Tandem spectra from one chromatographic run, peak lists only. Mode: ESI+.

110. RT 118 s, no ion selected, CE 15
strong (>30%): 89.0598 133.0860 177.1120 365.1360 582.2733
medium (5-30%): 87.0443 105.0698 106.0655 117.0911 196.1446 221.1385 227.2000 283.2630 311.2942 337.1049 413.2668 679.5103 701.4925

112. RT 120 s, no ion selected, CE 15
strong (>30%): 89.0599 133.0861 177.1121 337.1046 365.1356 582.2724
medium (5-30%): 87.0445 105.0700 117.0914 196.1441 221.1374 227.2004 263.1460 283.2631 309.2788 311.2943 413.2657 679.5134

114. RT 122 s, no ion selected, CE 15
strong (>30%): 89.0599 133.0859 177.1121 337.1046 365.1361 582.2729
medium (5-30%): 87.0443 105.0697 106.0654 117.0913 196.1444 221.1379 227.2004 283.2631 309.2782 311.2945 413.2662 679.5103

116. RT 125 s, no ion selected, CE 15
strong (>30%): 89.0598 133.0861 177.1121 337.1049 365.1361
medium (5-30%): 87.0442 105.0704 106.0653 117.0913 196.1446 221.1380 227.2009 283.2628 309.2789 311.2945 413.2665 582.2727 679.5126

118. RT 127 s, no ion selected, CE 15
strong (>30%): 89.0598 133.0860 177.1123 365.1353 582.2715
medium (5-30%): 87.0443 105.0700 106.0651 117.0910 186.0575 196.1448 221.1387 283.2635 309.2790 311.2942 337.1046 413.2657 679.5114

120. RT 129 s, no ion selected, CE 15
strong (>30%): 89.0598 133.0859 177.1123 337.1045 365.1358 582.2736
medium (5-30%): 87.0442 105.0702 106.0653 117.0911 196.1444 221.1382 227.2006 283.2631 311.2940 413.2658 441.2982 679.5124

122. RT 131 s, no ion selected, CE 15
strong (>30%): 89.0600 133.0861 177.1122 337.1049 365.1360
medium (5-30%): 87.0442 105.0702 106.0653 117.0909 196.1446 221.1380 227.2003 283.2634 309.2784 311.2947 413.2661 582.2726 679.5121

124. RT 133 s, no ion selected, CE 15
strong (>30%): 89.0599 133.0860 177.1122 365.1354
medium (5-30%): 87.0444 105.0701 117.0909 196.1444 221.1380 227.2007 283.2627 309.2780 311.2942 337.1050 413.2667 441.2971 582.2723 679.5101

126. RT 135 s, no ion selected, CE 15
strong (>30%): 89.0599 133.0859 177.1121 337.1045 365.1356 423.0008
medium (5-30%): 87.0443 105.0702 117.0913 221.1379 283.2627 309.2783 311.2944 413.2658 441.2980 582.2723 679.5151 697.2640

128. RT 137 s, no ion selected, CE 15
strong (>30%): 89.0598 133.0861 177.1125 337.1047 365.1363 423.0004 697.2646
medium (5-30%): 87.0443 105.0700 196.1445 221.1388 283.2631 311.2936 413.2662 441.2975 582.2725 698.2673 713.2394

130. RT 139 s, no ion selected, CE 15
strong (>30%): 89.0599 133.0862 177.1121 283.2634 337.1042 365.1367
medium (5-30%): 87.0442 105.0700 117.0911 221.1382 311.2944 340.3216 413.2667 423.0005 440.4099 441.2974 582.2729 679.5115

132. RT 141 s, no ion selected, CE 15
strong (>30%): 89.0599 133.0861 177.1123 337.1049 365.1357
medium (5-30%): 87.0442 105.0701 117.0914 196.1450 221.1388 283.2633 309.2786 311.2943 413.2659 440.4096 441.2982 582.2728 679.5113

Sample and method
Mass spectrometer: Waters SYNAPT G2-S
